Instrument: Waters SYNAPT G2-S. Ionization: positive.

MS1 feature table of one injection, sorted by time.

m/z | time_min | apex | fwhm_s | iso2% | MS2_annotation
170.093 | 0.58 | 5.2e4 | 20 | - |
110.072 | 0.58 | 6.6e3 | 12 | - |
126.103 | 0.58 | 5.5e3 | 20 | - |
114.066 | 0.66 | 2.1e5 | 16 | - |
138.055 | 0.66 | 1.5e5 | 16 | - |
118.086 | 0.66 | 3.1e4 | 12 | - |
136.048 | 0.66 | 2.6e4 | 25 | - |
140.069 | 0.66 | 5.9e3 | 20 | - |
129.066 | 0.66 | 5.1e3 | 16 | - |
144.102 | 0.72 | 3.5e6 | 12 | - |
212.103 | 0.72 | 2.6e4 | 28 | - | C9H14N3O3+
166.085 | 0.72 | 1.4e4 | 17 | - |
141.066 | 0.72 | 1.3e4 | 25 | - |
182.058 | 0.72 | 8.7e3 | 24 | - |
124.087 | 0.72 | 5.2e3 | 20 | - |
164.921 | 0.72 | 5.0e3 | 24 | - |
102.055 | 0.72 | 4.4e3 | 12 | - |
130.086 | 0.72 | 3.8e3 | 20 | - |
217.155 | 0.78 | 1.5e5 | 16 | - |
153.066 | 0.78 | 5.6e4 | 16 | - |
142.087 | 0.78 | 4.4e4 | 12 | - |
157.072 | 0.78 | 1.9e4 | 20 | - |
182.080 | 0.78 | 1.9e4 | 33 | - |
100.076 | 0.78 | 1.2e4 | 20 | - |
110.060 | 0.78 | 1.1e4 | 16 | - |
130.050 | 0.78 | 1.1e4 | 16 | - |
116.071 | 0.78 | 9.8e3 | 16 | - |
220.119 | 0.78 | 9.7e3 | 24 | - |
126.055 | 0.78 | 9.1e3 | 12 | - |
144.066 | 0.78 | 9.0e3 | 12 | - |
184.059 | 0.78 | 8.5e3 | 24 | - |
128.071 | 0.78 | 6.7e3 | 20 | - |
112.051 | 0.78 | 6.0e3 | 16 | - |
152.070 | 0.78 | 5.8e3 | 12 | - |
231.097 | 0.78 | 5.4e3 | 12 | - |
156.077 | 0.78 | 5.4e3 | 24 | - |
155.082 | 0.78 | 4.3e3 | 16 | - |
125.071 | 0.78 | 4.0e3 | 20 | - |
175.144 | 0.78 | 3.8e3 | 20 | - |
195.076 | 0.78 | 3.0e3 | 16 | - |
154.061 | 0.78 | 2.9e3 | 20 | - |
169.060 | 0.78 | 2.8e3 | 12 | - |
114.092 | 0.78 | 2.5e3 | 16 | - |
170.081 | 0.78 | 2.5e3 | 17 | - |
204.087 | 0.78 | 2.4e3 | 12 | - |
188.091 | 0.78 | 2.3e3 | 25 | - |
200.128 | 0.78 | 2.1e3 | 17 | - |
146.027 | 0.78 | 1.9e3 | 17 | - |
255.095 | 0.78 | 1.8e3 | 20 | - |
167.057 | 0.86 | 1.3e5 | 13 | - |
110.035 | 0.86 | 1.3e4 | 17 | - |
252.972 | 0.86 | 3.0e3 | 20 | - |
215.016 | 0.92 | 1.2e5 | 20 | - |
236.998 | 0.92 | 1.5e4 | 17 | - |
393.982 | 0.92 | 1.4e4 | 17 | - |
423.007 | 0.92 | 1.0e4 | 17 | - |
201.956 | 0.92 | 8.9e3 | 16 | - |
153.041 | 0.92 | 5.6e3 | 21 | - |
132.987 | 0.92 | 2.9e3 | 20 | - |
356.948 | 0.92 | 1.9e3 | 25 | - |
136.014 | 0.92 | 1.7e3 | 17 | - |
367.150 | 1.00 | 2.0e4 | 20 | 4 |
139.003 | 1.00 | 1.1e4 | 20 | - |
157.014 | 1.00 | 2.7e3 | 13 | - |
185.103 | 1.00 | 2.5e3 | 20 | - |
247.108 | 1.00 | 2.4e3 | 20 | - |
389.132 | 1.00 | 2.4e3 | 20 | - |
146.081 | 1.06 | 1.1e4 | 16 | - |
407.115 | 1.06 | 2.0e3 | 16 | - |
344.059 | 1.14 | 1.2e4 | 15 | - |
247.129 | 1.14 | 1.1e4 | 20 | - |
216.033 | 1.14 | 9.0e3 | 12 | - |
262.038 | 1.14 | 7.8e3 | 12 | - |
136.076 | 1.14 | 7.3e3 | 15 | - |
204.134 | 1.14 | 6.5e3 | 15 | - |
290.159 | 1.14 | 5.5e3 | 28 | - |
204.064 | 1.14 | 3.4e3 | 23 | - |
384.114 | 1.14 | 2.3e3 | 36 | - |
181.098 | 1.14 | 2.2e3 | 24 | - |
184.097 | 1.14 | 2.0e3 | 20 | - |
136.931 | 1.14 | 1.7e3 | 61 | - |
116.107 | 1.14 | 1.7e3 | 12 | - |
241.155 | 1.19 | 2.5e4 | 33 | - |
284.020 | 1.19 | 5.7e3 | 16 | - |
173.079 | 1.19 | 4.5e3 | 24 | - |
252.073 | 1.19 | 3.0e3 | 28 | - |
231.084 | 1.19 | 3.0e3 | 44 | - |
185.067 | 1.19 | 2.2e3 | 12 | - |
230.103 | 1.19 | 2.1e3 | 20 | - |
269.110 | 1.19 | 1.6e3 | 20 | - |
245.161 | 1.25 | 5.5e3 | 15 | - |
159.149 | 1.25 | 2.8e3 | 15 | - |
174.124 | 1.33 | 4.5e4 | 23 | - |
151.062 | 1.33 | 1.1e4 | 16 | - |
136.040 | 1.33 | 8.2e3 | 16 | - |
173.044 | 1.33 | 1.9e3 | 12 | - |
260.058 | 1.33 | 1.7e3 | 12 | - |
153.066 | 1.39 | 6.9e4 | 16 | - |
114.066 | 1.39 | 3.6e4 | 16 | - |
261.098 | 1.39 | 9.3e3 | 16 | - |
144.066 | 1.39 | 5.4e3 | 16 | - |
110.060 | 1.39 | 2.5e3 | 20 | - |
137.046 | 1.39 | 2.3e3 | 24 | - |
276.144 | 1.46 | 1.9e4 | 13 | - |
182.067 | 1.46 | 1.5e4 | 16 | - |
168.063 | 1.46 | 8.4e3 | 12 | - |
166.050 | 1.46 | 4.7e3 | 16 | - |
257.113 | 1.52 | 7.4e3 | 16 | - |
239.100 | 1.52 | 6.4e3 | 16 | - |
203.082 | 1.52 | 5.8e3 | 16 | - |
343.063 | 1.52 | 4.5e3 | 16 | - |
175.087 | 1.52 | 3.0e3 | 16 | - |
279.094 | 1.52 | 1.9e3 | 81 | - |
251.137 | 1.52 | 1.7e3 | 16 | - |
145.050 | 1.52 | 1.6e3 | 20 | - |
183.052 | 1.60 | 2.1e5 | 12 | - | C6H7N4O3+
260.150 | 1.60 | 4.4e4 | 15 | - |
139.050 | 1.60 | 8.0e3 | 15 | - |
218.139 | 1.60 | 6.3e3 | 12 | - |
357.104 | 1.60 | 4.5e3 | 32 | - |
407.115 | 1.60 | 4.0e3 | 16 | - |
267.004 | 1.60 | 3.5e3 | 12 | - |
221.092 | 1.60 | 3.2e3 | 44 | - |
140.071 | 1.60 | 2.1e3 | 15 | - |
180.088 | 1.66 | 3.4e4 | 20 | - |
150.092 | 1.66 | 9.2e3 | 16 | - |
334.112 | 1.66 | 3.4e3 | 20 | - |
167.057 | 1.72 | 3.3e5 | 12 | - |
262.165 | 1.72 | 1.9e4 | 12 | - |
171.087 | 1.72 | 1.4e4 | 12 | - |
288.144 | 1.72 | 1.2e4 | 20 | - |
223.106 | 1.72 | 1.2e4 | 20 | - |
272.125 | 1.72 | 5.4e3 | 25 | - |
312.130 | 1.72 | 4.6e3 | 28 | - |
201.074 | 1.72 | 3.6e3 | 28 | - |
151.062 | 1.72 | 2.8e3 | 12 | - |
152.032 | 1.72 | 2.0e3 | 20 | - |
120.081 | 1.80 | 1.9e5 | 17 | - |
154.050 | 1.80 | 2.6e4 | 25 | - |
166.086 | 1.80 | 2.5e4 | 17 | - | C9H12NO2+
367.149 | 1.80 | 1.8e4 | 17 | - |
182.079 | 1.80 | 1.6e4 | 25 | - |
253.116 | 1.80 | 1.5e4 | 17 | - |
169.097 | 1.80 | 1.0e4 | 17 | - |
118.087 | 1.80 | 8.3e3 | 17 | - |
256.117 | 1.80 | 7.2e3 | 20 | - |
139.003 | 1.80 | 6.8e3 | 12 | - |
384.188 | 1.80 | 5.8e3 | 15 | - |
180.102 | 1.80 | 4.9e3 | 24 | - |
192.066 | 1.80 | 3.8e3 | 25 | - |
137.071 | 1.80 | 3.4e3 | 12 | - |
168.103 | 1.80 | 3.1e3 | 20 | - |
193.097 | 1.80 | 2.9e3 | 17 | - |
288.123 | 1.80 | 2.5e3 | 44 | - |
325.053 | 1.80 | 2.5e3 | 20 | - |
233.091 | 1.80 | 2.1e3 | 36 | - |
204.066 | 1.80 | 2.0e3 | 25 | - |
182.044 | 1.80 | 2.0e3 | 23 | - |
302.066 | 1.80 | 2.0e3 | 12 | - |
366.177 | 1.80 | 2.0e3 | 25 | - |
169.072 | 1.80 | 1.9e3 | 23 | - |
290.160 | 1.85 | 1.6e5 | 20 | - |
302.159 | 1.85 | 7.6e4 | 13 | - |
197.067 | 1.85 | 4.4e4 | 17 | - | 1,7-dimethyluric acid, C7H8N4O3 [M+H]+
150.055 | 1.85 | 3.1e4 | 17 | - |
303.095 | 1.85 | 1.8e4 | 17 | - |
129.055 | 1.85 | 1.8e4 | 17 | - |
217.105 | 1.85 | 1.6e4 | 17 | - |
243.133 | 1.85 | 1.4e4 | 17 | - |
170.080 | 1.85 | 1.3e4 | 13 | - |
346.222 | 1.85 | 1.3e4 | 17 | - |
227.103 | 1.85 | 1.1e4 | 29 | - |
279.134 | 1.85 | 1.1e4 | 22 | - |
184.097 | 1.85 | 1.1e4 | 17 | - |
249.085 | 1.85 | 8.6e3 | 17 | - |
148.112 | 1.85 | 7.0e3 | 17 | - |
274.165 | 1.85 | 6.6e3 | 22 | - |
213.075 | 1.85 | 5.6e3 | 17 | - |
116.071 | 1.85 | 5.6e3 | 32 | - |
381.077 | 1.85 | 5.0e3 | 25 | - |
192.102 | 1.85 | 4.9e3 | 22 | - |
164.107 | 1.85 | 4.8e3 | 17 | - |
171.063 | 1.85 | 4.6e3 | 25 | - |
163.061 | 1.85 | 4.6e3 | 12 | - |
138.092 | 1.85 | 4.2e3 | 20 | - |
240.123 | 1.85 | 3.9e3 | 25 | - |
209.093 | 1.85 | 3.6e3 | 29 | - |
148.076 | 1.85 | 3.3e3 | 25 | - |
194.118 | 1.85 | 3.3e3 | 29 | - |
224.091 | 1.85 | 3.3e3 | 22 | - |
124.076 | 1.85 | 3.2e3 | 20 | - |
125.071 | 1.85 | 3.1e3 | 13 | - |
122.060 | 1.85 | 2.7e3 | 32 | - |
237.123 | 1.85 | 2.6e3 | 17 | - |
264.086 | 1.85 | 2.6e3 | 24 | - |
204.103 | 1.85 | 2.5e3 | 32 | - |
200.071 | 1.85 | 2.4e3 | 29 | - |
107.049 | 1.85 | 2.3e3 | 22 | - |
199.021 | 1.85 | 2.3e3 | 65 | - |
239.052 | 1.85 | 2.3e3 | 17 | - |
